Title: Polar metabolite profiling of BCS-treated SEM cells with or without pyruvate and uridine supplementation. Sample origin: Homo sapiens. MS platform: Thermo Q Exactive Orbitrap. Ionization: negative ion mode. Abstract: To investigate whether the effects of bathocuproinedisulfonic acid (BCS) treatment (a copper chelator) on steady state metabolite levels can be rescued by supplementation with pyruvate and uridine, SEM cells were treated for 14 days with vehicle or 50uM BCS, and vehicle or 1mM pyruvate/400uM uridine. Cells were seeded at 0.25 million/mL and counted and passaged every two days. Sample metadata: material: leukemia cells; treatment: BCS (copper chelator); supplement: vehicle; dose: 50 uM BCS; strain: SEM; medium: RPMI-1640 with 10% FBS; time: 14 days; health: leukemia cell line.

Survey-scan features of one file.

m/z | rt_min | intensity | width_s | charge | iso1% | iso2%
214.987 | 4.58 | 2.5e6 | 32 | - | - | -
138.991 | 4.58 | 2.3e6 | 6 | - | - | -
152.983 | 4.58 | 2.3e6 | 6 | - | - | -
205.974 | 4.58 | 2.1e6 | 34 | - | - | -
258.010 | 4.60 | 6.2e6 | 38 | - | - | -
257.866 | 4.60 | 2.2e6 | 8 | - | - | -
257.970 | 4.60 | 1.4e7 | 62 | - | - | -
229.959 | 4.60 | 4.7e6 | 91 | - | - | -
394.943 | 4.63 | 1.5e7 | 47 | - | - | -
168.984 | 4.63 | 8.8e6 | 110 | - | - | -
257.963 | 4.63 | 6.4e6 | 41 | - | - | -
106.996 | 4.63 | 3.2e6 | 9 | - | - | -
123.986 | 4.63 | 2.2e6 | 34 | - | - | -
153.988 | 4.63 | 2.1e6 | 18 | - | - | -
189.979 | 4.63 | 1.4e6 | 10 | - | - | -
260.987 | 4.65 | 1.9e7 | 108 | - | - | -
140.982 | 4.65 | 1.4e7 | 56 | - | - | -
201.021 | 4.65 | 2.7e6 | 35 | - | - | -
120.999 | 4.68 | 3.1e6 | 31 | - | - | -
241.974 | 4.68 | 1.5e6 | 15 | - | - | -
94.996 | 4.70 | 3.3e6 | 48 | - | - | -
168.045 | 4.70 | 2.0e6 | 15 | - | - | -
197.977 | 4.70 | 1.7e6 | 29 | - | - | -
200.013 | 4.70 | 1.7e6 | 73 | - | - | -
138.968 | 4.70 | 1.4e6 | 13 | - | - | -
394.763 | 4.72 | 2.7e6 | 5 | - | - | -
257.955 | 4.72 | 2.5e6 | 6 | - | - | -
152.984 | 4.72 | 2.0e6 | 13 | - | - | -
352.980 | 4.72 | 1.4e6 | 16 | - | - | -
232.973 | 4.75 | 1.6e7 | 104 | - | - | -
201.001 | 4.75 | 2.2e6 | 48 | - | - | -
152.985 | 4.75 | 1.7e6 | 6 | - | - | -
175.485 | 4.75 | 1.5e6 | 12 | - | - | -
257.874 | 4.77 | 4.6e6 | 9 | - | - | -
177.979 | 4.77 | 2.7e6 | 104 | - | - | -
138.002 | 4.77 | 2.1e6 | 44 | - | - | -
184.022 | 4.77 | 1.9e6 | 15 | - | - | -
154.993 | 4.77 | 1.6e6 | 28 | - | - | -
273.976 | 4.79 | 4.1e7 | 105 | - | - | -
196.979 | 4.80 | 1.5e7 | 108 | - | - | -
257.967 | 4.80 | 1.5e7 | 108 | - | - | -
257.866 | 4.80 | 2.7e6 | 8 | - | - | -
106.996 | 4.80 | 2.2e6 | 6 | - | - | -
197.480 | 4.80 | 1.4e6 | 15 | - | - | -
153.992 | 4.82 | 1.2e7 | 35 | - | - | -
257.999 | 4.82 | 5.7e6 | 18 | - | - | -
394.999 | 4.82 | 4.9e6 | 9 | - | - | -
87.996 | 4.82 | 3.9e6 | 10 | - | - | -
258.087 | 4.82 | 3.2e6 | 9 | - | - | -
214.987 | 4.82 | 3.0e6 | 60 | - | - | -
259.963 | 4.82 | 1.6e6 | 6 | - | - | -
108.003 | 4.82 | 1.5e6 | 7 | - | - | -
155.992 | 4.85 | 7.1e6 | 18 | - | - | -
162.002 | 4.85 | 3.5e6 | 91 | - | - | -
88.106 | 4.85 | 1.5e6 | 10 | - | - | -
139.989 | 4.87 | 1.8e7 | 34 | - | - | -
87.885 | 4.87 | 1.3e7 | 44 | - | - | -
395.179 | 4.87 | 3.0e6 | 3 | - | - | -
395.020 | 4.89 | 8.5e6 | 22 | - | - | -
307.022 | 4.89 | 1.6e6 | 7 | - | - | -
258.003 | 4.90 | 4.1e6 | 57 | - | - | -
226.008 | 4.90 | 4.0e6 | 69 | - | - | -
124.987 | 4.90 | 2.2e6 | 64 | - | - | -
112.987 | 4.90 | 1.9e6 | 19 | - | - | -
394.896 | 4.91 | 4.0e6 | 29 | - | - | -
394.743 | 4.91 | 1.9e6 | 15 | - | - | -
199.010 | 4.92 | 1.3e7 | 107 | - | - | -
174.984 | 4.92 | 9.5e6 | 107 | - | - | -
106.996 | 4.92 | 3.3e6 | 7 | - | - | -
175.010 | 4.92 | 3.3e6 | 103 | - | - | -
351.978 | 4.97 | 1.2e7 | 108 | - | - | -
257.873 | 4.97 | 4.1e6 | 3 | - | - | -
394.761 | 4.97 | 3.7e6 | 8 | - | - | -
153.988 | 4.97 | 1.7e6 | 7 | - | - | -
205.974 | 4.97 | 1.7e6 | 7 | - | - | -
152.984 | 4.97 | 1.5e6 | 6 | - | - | -
352.970 | 4.99 | 8.5e6 | 97 | - | - | -
199.982 | 4.99 | 6.5e6 | 104 | - | - | -
171.015 | 4.99 | 3.9e6 | 97 | - | - | -
228.978 | 4.99 | 3.7e6 | 95 | - | - | -
111.994 | 4.99 | 2.0e6 | 42 | - | - | -
212.017 | 4.99 | 2.0e6 | 28 | - | - | -
184.022 | 4.99 | 1.8e6 | 6 | - | - | -
139.989 | 5.02 | 1.9e7 | 10 | - | - | -
87.885 | 5.02 | 1.4e7 | 7 | - | - | -
151.981 | 5.02 | 6.1e6 | 42 | - | - | -
87.883 | 5.02 | 4.3e6 | 45 | - | - | -
275.972 | 5.02 | 3.9e6 | 101 | - | - | -
257.869 | 5.02 | 3.9e6 | 4 | - | - | -
106.996 | 5.02 | 3.4e6 | 9 | - | - | -
154.995 | 5.02 | 1.9e6 | 22 | - | - | -
198.986 | 5.02 | 1.4e6 | 19 | - | - | -
225.997 | 5.04 | 3.1e6 | 7 | - | - | -
202.987 | 5.04 | 2.3e6 | 42 | - | - | -
258.017 | 5.04 | 2.0e6 | 7 | - | - | -
151.993 | 5.04 | 1.6e6 | 10 | - | - | -
241.974 | 5.04 | 1.4e6 | 7 | - | - | -
229.986 | 5.06 | 2.0e8 | 108 | - | - | -
140.982 | 5.07 | 1.5e7 | 51 | - | - | -
230.981 | 5.07 | 5.8e6 | 8 | - | - | -
216.978 | 5.07 | 5.5e6 | 103 | - | - | -
215.994 | 5.07 | 4.3e6 | 104 | - | - | -
262.987 | 5.07 | 2.7e6 | 49 | - | - | -
232.985 | 5.07 | 2.6e6 | 29 | - | - | -
795.940 | 5.07 | 2.4e6 | 16 | - | - | -
205.986 | 5.09 | 1.4e7 | 101 | - | - | -
155.992 | 5.09 | 8.4e6 | 22 | - | - | -
256.973 | 5.09 | 3.5e6 | 88 | - | - | -
232.993 | 5.09 | 2.5e6 | 14 | - | - | -
197.977 | 5.09 | 2.0e6 | 12 | - | - | -
173.006 | 5.09 | 1.7e6 | 10 | - | - | -
395.020 | 5.11 | 9.1e6 | 4 | - | - | -
395.008 | 5.11 | 8.4e6 | 76 | - | - | -
394.881 | 5.11 | 2.0e6 | 7 | - | - | -
307.022 | 5.11 | 1.8e6 | 9 | - | - | -
87.996 | 5.11 | 4.9e6 | 6 | - | - | -
394.752 | 5.11 | 3.7e6 | 15 | - | - | -
139.985 | 5.11 | 2.6e6 | 57 | - | - | -
153.988 | 5.11 | 1.9e6 | 6 | - | - | -
138.968 | 5.11 | 1.8e6 | 6 | - | - | -
394.743 | 5.13 | 2.2e6 | 7 | - | - | -
169.992 | 5.14 | 1.2e8 | 110 | - | - | -
257.992 | 5.14 | 1.2e7 | 103 | - | - | -
257.963 | 5.14 | 5.0e6 | 6 | - | - | -
395.172 | 5.14 | 4.1e6 | 18 | - | - | -
134.007 | 5.14 | 2.5e6 | 50 | - | - | -
394.923 | 5.16 | 1.1e7 | 66 | - | - | -
138.986 | 5.16 | 2.8e8 | 110 | - | - | -
172.022 | 5.16 | 7.0e6 | 104 | - | - | -
244.973 | 5.16 | 6.6e6 | 85 | - | - | -
303.974 | 5.19 | 3.5e7 | 108 | - | - | -
184.022 | 5.19 | 1.8e6 | 6 | - | - | -
352.981 | 5.19 | 1.6e6 | 20 | - | - | -
246.985 | 5.19 | 1.6e6 | 19 | - | - | -
258.018 | 5.21 | 2.5e6 | 34 | - | - | -
110.991 | 5.21 | 2.8e7 | 22 | - | - | -
261.980 | 5.21 | 2.0e7 | 101 | - | - | -
87.996 | 5.21 | 5.0e6 | 7 | - | - | -
201.992 | 5.21 | 3.6e6 | 97 | - | - | -
154.996 | 5.21 | 2.3e6 | 19 | - | - | -
258.010 | 5.23 | 6.1e6 | 35 | - | - | -
350.975 | 5.24 | 8.5e7 | 107 | - | - | -
258.092 | 5.24 | 4.7e6 | 29 | - | - | -
398.966 | 5.26 | 5.3e6 | 85 | - | - | -
231.982 | 5.26 | 1.8e7 | 102 | - | - | -
87.885 | 5.26 | 1.8e7 | 10 | - | - | -
198.990 | 5.26 | 1.0e7 | 105 | - | - | -
170.995 | 5.26 | 8.7e6 | 104 | - | - | -
212.017 | 5.26 | 1.9e6 | 28 | - | - | -
168.045 | 5.26 | 1.4e6 | 15 | - | - | -
275.979 | 5.29 | 4.3e7 | 108 | - | - | -
242.982 | 5.29 | 1.2e7 | 99 | - | - | -
304.977 | 5.29 | 5.1e6 | 92 | - | - | -
135.986 | 5.29 | 4.6e6 | 114 | - | - | -
120.999 | 5.29 | 2.1e6 | 19 | - | - | -
152.983 | 5.29 | 1.9e6 | 6 | - | - | -
257.981 | 5.30 | 2.1e9 | 108 | 1 | 14 | 11
230.990 | 5.31 | 2.8e7 | 95 | - | - | -
139.989 | 5.31 | 1.9e7 | 12 | - | - | -
227.005 | 5.31 | 1.3e7 | 100 | - | - | -
153.992 | 5.31 | 1.2e7 | 15 | - | - | -
213.991 | 5.31 | 1.1e7 | 105 | - | - | -
203.995 | 5.31 | 5.7e6 | 110 | - | - | -
106.996 | 5.31 | 3.2e6 | 13 | - | - | -
111.994 | 5.31 | 2.3e6 | 15 | - | - | -
394.992 | 5.33 | 1.5e7 | 57 | - | - | -
261.974 | 5.33 | 2.4e6 | 7 | - | - | -
174.002 | 5.33 | 2.3e6 | 29 | - | - | -
153.988 | 5.33 | 2.1e6 | 12 | - | - | -
88.106 | 5.33 | 1.9e6 | 28 | - | - | -
189.991 | 5.33 | 1.7e6 | 7 | - | - | -
262.983 | 5.33 | 1.6e6 | 7 | - | - | -
260.969 | 5.33 | 1.5e6 | 7 | - | - | -
394.882 | 5.38 | 2.7e6 | 12 | - | - | -
258.098 | 5.38 | 1.9e6 | 3 | - | - | -
394.999 | 5.38 | 6.0e6 | 25 | - | - | -
205.974 | 5.38 | 1.6e6 | 35 | - | - | -
260.980 | 5.41 | 2.5e7 | 88 | - | - | -
257.995 | 5.41 | 1.5e7 | 97 | - | - | -
257.872 | 5.41 | 5.1e6 | 15 | - | - | -
138.991 | 5.41 | 2.4e6 | 57 | - | - | -
306.985 | 5.43 | 3.7e8 | 105 | - | - | -
395.020 | 5.43 | 1.0e7 | 20 | 1 | 20 | -
233.981 | 5.43 | 1.4e7 | 95 | - | - | -
321.984 | 5.43 | 4.5e6 | 54 | - | - | -
791.017 | 5.43 | 3.1e6 | 18 | - | - | -
212.984 | 5.43 | 2.3e6 | 12 | - | - | -
152.984 | 5.43 | 2.2e6 | 9 | - | - | -
234.969 | 5.43 | 2.2e6 | 6 | - | - | -
394.753 | 5.45 | 4.6e6 | 21 | - | - | -
394.965 | 5.46 | 2.4e9 | 103 | - | - | -
308.980 | 5.46 | 3.4e7 | 102 | - | - | -
260.992 | 5.46 | 3.0e7 | 101 | - | - | -
231.990 | 5.48 | 1.9e7 | 107 | - | - | -
277.975 | 5.48 | 4.9e6 | 95 | - | - | -
790.865 | 5.48 | 2.6e6 | 9 | - | - | -
241.974 | 5.48 | 1.9e6 | 6 | - | - | -
188.984 | 5.48 | 1.9e6 | 13 | - | - | -
176.984 | 5.48 | 1.5e6 | 9 | - | - | -
257.953 | 5.50 | 7.4e6 | 28 | - | - | -
